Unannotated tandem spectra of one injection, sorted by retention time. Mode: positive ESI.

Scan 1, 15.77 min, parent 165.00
**INTENSE [40-100%]** 161.08,154.96,142.98,134.48,133.98
**MODERATE [10-40%]** 157.05,146.99,144.00,138.01,134.94,124.97,122.98,122.08,120.08,116.93,115.97,107.46,106.96,101.41,97.96,88.95,75.46

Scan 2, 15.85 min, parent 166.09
**INTENSE [40-100%]** 133.98,124.97,120.08,115.97
**MODERATE [10-40%]** 163.96,156.95,148.02,146.99,143.50,142.99,142.96,135.01,134.94,130.03,128.98,128.52,124.51,116.96,116.93,106.96,106.09,100.99

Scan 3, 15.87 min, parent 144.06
**INTENSE [40-100%]** 144.07,134.98,133.98,124.97,124.52,116.13,109.52,98.98,98.46
**MODERATE [10-40%]** 135.95,134.95,134.48,131.96,128.99,126.91,120.02,118.52,106.96,103.95,101.10,98.07,69.95

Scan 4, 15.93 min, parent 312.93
**INTENSE [40-100%]** 312.93,294.92
**MODERATE [10-40%]** 309.20,302.13,296.91,295.92,295.52,286.90,278.90,272.02,271.13,269.92,265.31,261.59,260.91,253.41,250.07,248.94,224.89,205.37,200.23,187.07

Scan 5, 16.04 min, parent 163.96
**INTENSE [40-100%]** 163.97,151.08,142.99,140.06,136.95,134.47,133.98,131.99,129.46,124.97,118.94,115.97,113.96,106.96,97.97,97.96,87.51
**MODERATE [10-40%]** 145.95,144.47,125.47,124.70,51.59

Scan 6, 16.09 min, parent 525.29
**INTENSE [40-100%]** 525.29
**MODERATE [10-40%]** 256.89
**FAINT [0-10%]** 523.18,515.31,509.93,500.28,495.26,493.40,487.53,468.88,460.26,454.28,446.86,412.95,367.20,352.53,296.63,261.17,242.20,237.08,223.93,123.08

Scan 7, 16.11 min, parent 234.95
**INTENSE [40-100%]** 234.95,198.93,164.93
**MODERATE [10-40%]** 220.06,217.94,216.56,213.06,209.94,206.92,201.94,199.94,193.97,182.58,181.09,168.97,168.92,163.96,136.04,134.94,109.99,67.59,66.09

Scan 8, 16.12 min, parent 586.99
**INTENSE [40-100%]** 587.24,586.76,510.61,469.78,412.39,201.13
**MODERATE [10-40%]** 586.99,580.65,569.34,564.22,556.29,520.50,519.28,512.29,511.95,511.27,509.45,505.92,468.83,251.11,215.13,67.39

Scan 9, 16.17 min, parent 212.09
**INTENSE [40-100%]** 170.96,142.98,133.98,124.97
**MODERATE [10-40%]** 212.08,200.94,194.91,186.96,184.96,182.14,182.09,172.97,154.97,142.56,134.98,134.48,125.97,116.97,115.97,111.13,106.97,64.12

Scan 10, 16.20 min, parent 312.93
**INTENSE [40-100%]** 312.92,310.80,305.67,299.89,295.92,294.92,294.77,276.91,272.08,270.99,269.93,262.93,259.59,242.57,236.75,231.93,225.40,217.41,203.92,177.91,156.83,107.09

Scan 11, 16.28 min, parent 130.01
**INTENSE [40-100%]** 118.94,116.93,115.50,98.97,92.26,45.02
**MODERATE [10-40%]** 91.82

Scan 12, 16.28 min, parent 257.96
**INTENSE [40-100%]** 257.93,234.95,216.93,191.94,124.94,60.91
**MODERATE [10-40%]** 252.92,235.96,234.59,232.86,183.60,181.08,172.93,172.08,170.07,149.91,139.02,134.94,125.10,115.07,106.96,101.19

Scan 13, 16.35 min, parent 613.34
**INTENSE [40-100%]** 613.37,613.33
**MODERATE [10-40%]** 611.60,611.36,610.81,608.97,606.83,602.08,535.98,511.29,502.18,483.93,434.75,431.32,409.18,393.71,382.85,373.82,227.10,218.16,167.79,150.28

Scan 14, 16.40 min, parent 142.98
**INTENSE [40-100%]** 142.99,134.11,133.98,124.97,121.97,115.97,106.96
**MODERATE [10-40%]** 133.88,129.53,103.95

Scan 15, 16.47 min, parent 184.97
**INTENSE [40-100%]** 174.98,134.98,133.98,133.11,124.97,115.97,106.96
**MODERATE [10-40%]** 184.97,166.96,164.55,164.05,157.96,156.96,155.95,143.49,143.12,141.16,134.95,134.05,125.47,109.10,55.29

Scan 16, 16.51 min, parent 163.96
**INTENSE [40-100%]** 163.98,151.07,148.56,145.95,142.99,136.95,134.97,134.49,133.06,106.96,97.95
**MODERATE [10-40%]** 154.96,152.96,150.95,146.99,135.98,134.81,133.98,124.97,116.93,101.95,45.41

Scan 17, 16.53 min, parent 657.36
**INTENSE [40-100%]** 657.36,624.22,609.87,602.82,581.29,335.12,333.17,316.95,233.16
**MODERATE [10-40%]** 607.18,568.33,536.75,526.20,470.13,449.29,432.75,306.13,284.17,232.08,227.11,213.16,187.10

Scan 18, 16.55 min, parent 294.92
**INTENSE [40-100%]** 294.91,287.16,278.90,207.09,187.44,170.56,158.53,121.11,70.69
**MODERATE [10-40%]** 293.04,276.91,276.24,255.90,241.89,236.94,232.97,228.92,205.71,198.94,158.93,140.10,101.94

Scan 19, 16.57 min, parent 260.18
**INTENSE [40-100%]** 260.18,244.94,216.94,202.11
**MODERATE [10-40%]** 234.95,230.93,227.44,226.93,223.93,218.94,217.52,208.42,201.94,165.96,153.07,145.08,143.05,133.98,130.97,124.07,115.36,114.86

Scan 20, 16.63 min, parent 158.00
**INTENSE [40-100%]** 142.98,133.98,115.97
**MODERATE [10-40%]** 153.96,134.94,134.48,134.00,132.05,131.01,128.97,125.97,124.98,116.97,110.98,108.96,107.01,106.99,106.96,105.04,98.96,97.84,88.96

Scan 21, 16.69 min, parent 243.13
**INTENSE [40-100%]** 197.13
**MODERATE [10-40%]** 237.13,236.97,235.71,231.43,213.43,198.02,193.45,185.90,180.13,178.90,172.97,170.96,166.06,162.46,159.98,157.43,149.56,132.10,131.21,130.06,84.05

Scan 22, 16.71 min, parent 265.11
**INTENSE [40-100%]** 265.12,248.94,241.89,235.00,234.95,230.93,226.93,226.55,225.10,200.94,200.57,198.96,180.92,175.96,139.50,135.07,110.33,98.59
**MODERATE [10-40%]** 234.06,207.05,181.54,105.02

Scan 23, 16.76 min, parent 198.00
**INTENSE [40-100%]** 198.00,181.98,174.98,158.97
**MODERATE [10-40%]** 179.99,177.02,176.97,176.73,166.99,164.54,163.48,162.95,156.96,156.65,145.06,138.96,137.94,134.94,116.93,90.22,87.80,67.49

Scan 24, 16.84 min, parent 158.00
**INTENSE [40-100%]** 142.98,138.96,136.98,134.98,133.98,130.46,124.97,117.97,116.98,106.96,97.96,88.30
**MODERATE [10-40%]** 152.96,145.49,142.53,140.97,120.95,115.97,107.46,106.99,96.94,68.13

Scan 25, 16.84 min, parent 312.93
**INTENSE [40-100%]** 294.92,277.91,276.91,258.90,232.93
**MODERATE [10-40%]** 299.90,295.91,269.92,263.88,252.10,236.91,222.94,217.06,214.90,198.10,195.06,181.08,180.95,171.05,159.03,140.91,130.06

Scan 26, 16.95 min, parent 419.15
**INTENSE [40-100%]** 419.17,292.92
**MODERATE [10-40%]** 413.20,403.53,399.50,397.41,384.51,377.14,374.83,374.45,362.88,353.45,350.87,348.10,333.12,274.90,266.96,257.14,241.14,199.07,188.60,184.09

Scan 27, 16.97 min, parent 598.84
**INTENSE [40-100%]** 599.09,596.81,533.43,532.27,531.30,529.84,518.17,357.87,352.91,308.02,299.15,197.39,112.85
**MODERATE [10-40%]** 596.86,596.31,582.28,461.27,455.97,449.26,386.74,267.12,183.12

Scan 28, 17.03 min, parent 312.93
**INTENSE [40-100%]** 312.93,294.92,291.89,288.44,278.91,276.91,273.57,258.90,232.99,231.89,143.05
**MODERATE [10-40%]** 307.04,302.11,290.08,278.05,274.41,269.92,266.89,259.90,243.38,183.58,175.90

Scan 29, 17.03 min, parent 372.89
**INTENSE [40-100%]** 373.16,361.13,355.89,354.88,352.95,336.90,297.92,295.42,287.93,280.20,235.14,199.09,152.06,107.06,72.87,45.81
**MODERATE [10-40%]** 373.09,356.88,336.86,312.18,294.10,241.55

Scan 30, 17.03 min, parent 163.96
**INTENSE [40-100%]** 143.98,142.99,139.55,139.14,139.05,133.98,130.55,125.97,124.05,116.97,115.97,106.96,97.96
**MODERATE [10-40%]** 156.98,141.54,134.48,133.96,132.49,124.97,117.06,62.09,59.97

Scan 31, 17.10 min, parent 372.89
**INTENSE [40-100%]** 356.87,354.89,299.43,269.93
**MODERATE [10-40%]** 363.14,346.90,345.05,340.94,336.87,335.17,326.17,314.85,299.90,298.89,298.00,286.52,276.40,264.68,260.74,260.08,172.10,148.02

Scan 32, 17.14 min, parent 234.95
**INTENSE [40-100%]** 234.95,216.94
**MODERATE [10-40%]** 218.93,216.90,216.55,214.95,200.95,200.93,198.93,186.94,186.41,180.05,176.93,172.95,170.97,168.92,161.93,134.94,131.95,103.06,90.28,59.08

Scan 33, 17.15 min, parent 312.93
**INTENSE [40-100%]** 312.92,294.92,276.91
**MODERATE [10-40%]** 309.91,302.92,300.89,295.91,277.90,274.98,271.10,269.93,266.89,266.58,260.91,249.90,239.37,234.56,208.90,196.94,175.91,141.02,136.08

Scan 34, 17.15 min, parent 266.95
**INTENSE [40-100%]** 256.95,246.00,234.96,227.55,194.75,194.10,188.18,176.89,156.98
**MODERATE [10-40%]** 267.15,248.96,246.98,243.97,232.93,231.07,229.22,222.06,218.09,202.02,192.49,186.97,116.93

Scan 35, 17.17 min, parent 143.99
**INTENSE [40-100%]** 135.94,134.94,133.98,131.96,121.96
**MODERATE [10-40%]** 141.98,141.52,137.03,134.48,133.96,128.11,124.97,116.93,115.20,114.95,106.96,103.95,102.00,98.96,88.96,46.63,46.13

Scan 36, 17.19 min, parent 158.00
**INTENSE [40-100%]** 133.98,116.97,106.99
**MODERATE [10-40%]** 152.95,145.73,145.06,142.98,141.98,137.03,135.98,134.98,134.94,134.48,125.97,125.01,116.93,116.46,115.97,106.96,106.87,105.53,54.30

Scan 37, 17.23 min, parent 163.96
**INTENSE [40-100%]** 163.96,157.95,145.95,144.98,143.48,143.45,142.98,133.98,125.98,124.98,115.97,97.96,88.95
**MODERATE [10-40%]** 162.13,159.64,154.96,152.95,151.48,134.48,125.97,120.08,114.98

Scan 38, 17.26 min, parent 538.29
**INTENSE [40-100%]** 538.29,524.59,518.48,461.74,446.55,425.66,406.28,366.66,323.50,254.49
**MODERATE [10-40%]** 538.62,535.78,523.92,498.49,347.70,339.39,329.47,301.12,297.16,242.15,201.13,142.09

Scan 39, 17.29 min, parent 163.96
**INTENSE [40-100%]** 163.98,152.96,147.52,145.49,143.98,142.99,137.06,136.00,134.07,133.98,130.55,125.97,124.98,116.93,106.96,97.95
**MODERATE [10-40%]** 149.48,129.53,128.11,115.97,112.54,97.99

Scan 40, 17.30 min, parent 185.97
**INTENSE [40-100%]** 145.01,142.98,133.98,124.97,106.96
**MODERATE [10-40%]** 174.99,173.46,172.98,167.96,167.49,166.96,156.96,145.96,138.82,134.01,133.01,127.00,125.47,118.13,107.46,97.99,88.95

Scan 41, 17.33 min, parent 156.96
**INTENSE [40-100%]** 133.98,124.97,115.97
**MODERATE [10-40%]** 156.96,152.95,143.49,142.99,138.97,136.48,135.93,135.48,134.98,134.94,122.95,116.93,109.04,108.99,107.46,106.99,106.97,97.96,88.95

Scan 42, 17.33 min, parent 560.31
**INTENSE [40-100%]** 560.32,558.77,558.61,509.37,411.05,175.55
**MODERATE [10-40%]** 538.59,535.92,535.68,524.26,516.18,498.79,497.85,484.80,465.06,463.57,439.23,415.84,401.12,347.97,345.21,187.10

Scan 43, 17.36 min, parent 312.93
**INTENSE [40-100%]** 312.92,296.92,295.91,294.92,276.91,264.59,260.58,258.89,257.95,242.90,222.73
**MODERATE [10-40%]** 293.00,288.92,281.08,262.48,261.05,261.01,247.45,222.88,157.09,140.99,74.64

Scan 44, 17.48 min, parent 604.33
**INTENSE [40-100%]** 604.35,601.85,601.33,601.26,570.34,567.14,537.84,529.84,529.30,524.84,519.40,505.32,496.39,495.82,428.33,390.37,383.10,316.17,261.03,206.10,159.48,155.10

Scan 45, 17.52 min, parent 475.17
**INTENSE [40-100%]** 475.18,448.13,442.85,432.33,431.84,421.39,393.49,367.88,331.95,321.85,299.17,299.13,285.12,281.14,222.05,116.02
**MODERATE [10-40%]** 442.10,440.05,356.12,348.41,187.02,143.08

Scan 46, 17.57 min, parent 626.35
**INTENSE [40-100%]** 626.35,520.28,488.19,450.23,313.13,309.20
**MODERATE [10-40%]** 624.70,624.38,621.94,606.37,596.75,526.79,511.33,488.78,482.23,466.47,450.88,448.86,448.19,374.19,198.12,143.12

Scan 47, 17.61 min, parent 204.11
**INTENSE [40-100%]** 169.43,158.12
**MODERATE [10-40%]** 197.95,191.46,186.97,186.57,183.95,175.98,173.49,172.12,169.04,166.45,162.98,159.09,151.04,145.16,140.00,138.96,136.97,120.95,100.12,91.96

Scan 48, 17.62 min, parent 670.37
**INTENSE [40-100%]** 670.37,666.32,644.58,644.03,620.19,599.91,597.45,572.83,164.10
**MODERATE [10-40%]** 664.31,654.93,642.78,635.70,601.82,583.64,576.33,542.41,527.28,504.78,446.85,239.05,173.09

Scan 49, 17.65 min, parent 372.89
**INTENSE [40-100%]** 354.89,350.61,344.48,339.00,327.88,316.63,292.90,274.13,272.94,257.26,207.52,176.53,154.06,140.41,100.99
**MODERATE [10-40%]** 357.90,352.06,320.90,315.38,263.17,222.37,57.89

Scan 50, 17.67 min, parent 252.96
**INTENSE [40-100%]** 234.95,216.94
**MODERATE [10-40%]** 252.96,241.92,235.95,232.94,232.92,231.42,230.92,227.96,218.93,212.09,204.45,198.93,187.05,181.92,170.97,165.92,164.92,119.54,77.01,47.61

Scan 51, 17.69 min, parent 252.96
**INTENSE [40-100%]** 252.95,234.95,216.94
**MODERATE [10-40%]** 245.99,239.93,235.95,235.00,232.97,232.93,231.46,224.91,219.12,212.93,209.94,183.92,158.95,138.69,121.43,108.97,91.20,75.30,63.81

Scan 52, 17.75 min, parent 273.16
**INTENSE [40-100%]** 273.17,234.96,216.94
**MODERATE [10-40%]** 272.93,271.16,261.10,260.91,257.97,256.27,253.92,248.47,243.11,231.09,225.42,215.45,214.92,209.96,198.93,195.00,177.03,101.68,45.51

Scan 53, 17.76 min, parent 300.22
**INTENSE [40-100%]** 300.22,297.89,271.93,260.91,259.37,257.89,245.87,164.93
**MODERATE [10-40%]** 278.11,270.13,267.50,266.93,265.92,257.24,256.96,252.92,249.06,188.07,187.09,176.98,158.94,106.92

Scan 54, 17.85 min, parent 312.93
**INTENSE [40-100%]** 312.93,299.90,296.93,294.92,281.89,276.90,266.32,266.08
**MODERATE [10-40%]** 311.09,301.40,300.90,295.92,283.43,275.61,268.92,264.90,251.95,235.88,234.95,195.95,169.47,150.07

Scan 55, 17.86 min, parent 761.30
**INTENSE [40-100%]** 761.31,758.57,743.05,710.69,702.36,568.35,547.79,346.19,184.08
**MODERATE [10-40%]** 758.90,740.01,697.39,582.83,527.25,512.30,461.16,335.18,299.15,285.12,256.12,197.65,63.92

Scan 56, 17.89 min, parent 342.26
**INTENSE [40-100%]** 342.25,330.89,311.86,304.91,298.92,286.06,276.08,271.92,243.96,237.43,201.06
**MODERATE [10-40%]** 340.04,338.90,329.89,327.02,315.40,307.91,303.25,245.03,239.09,196.95,157.05

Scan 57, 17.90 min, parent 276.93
**INTENSE [40-100%]** 260.91,252.96,234.95,232.53,223.87,216.94,198.94,185.91,180.95,98.83
**MODERATE [10-40%]** 267.50,266.96,259.96,257.96,237.86,228.98,206.96,195.91,170.96,164.02,162.94,99.57

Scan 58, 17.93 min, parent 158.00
**INTENSE [40-100%]** 142.98,134.48,133.98,124.97,116.93,106.99
**MODERATE [10-40%]** 152.95,143.49,138.97,134.98,134.94,127.48,126.98,120.94,117.96,117.00,116.47,115.97,110.98,100.93,97.96,88.95

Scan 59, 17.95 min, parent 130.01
**INTENSE [40-100%]** 117.93,116.93,114.95,110.98,109.53,107.52,86.19,58.14

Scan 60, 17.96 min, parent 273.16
**INTENSE [40-100%]** 234.95,216.94,198.94,179.95
**MODERATE [10-40%]** 252.96,241.94,223.16,220.16,212.94,211.12,211.03,210.26,203.93,180.93,174.07,158.91,139.03,119.00,100.99,89.13,64.29,54.80

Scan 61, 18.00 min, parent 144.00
**INTENSE [40-100%]** 134.98,133.98,124.97,121.97,120.97,116.47,115.97,106.96,98.96,97.95,90.42
**MODERATE [10-40%]** 135.97,134.95,134.55,134.48,133.91,132.49,132.00,131.96,123.96,116.36,103.96

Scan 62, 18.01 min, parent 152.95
**INTENSE [40-100%]** 135.95,134.94,129.76,124.98,116.93,113.96,91.69,89.47
**MODERATE [10-40%]** 152.96,136.93,118.93,110.98,110.01
**FAINT [0-10%]** 130.40

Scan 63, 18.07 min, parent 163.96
**INTENSE [40-100%]** 134.95,133.98,128.05,115.97,106.96
**MODERATE [10-40%]** 163.97,154.96,143.55,142.98,139.56,133.54,132.97,132.05,131.02,130.55,121.54,120.05,119.04,112.54,100.01,97.96,47.62

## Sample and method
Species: Mus musculus
Acquired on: maXis
Material: intestine
Dataset: Autism MIA mouse model 20140808
Tags: proteomics
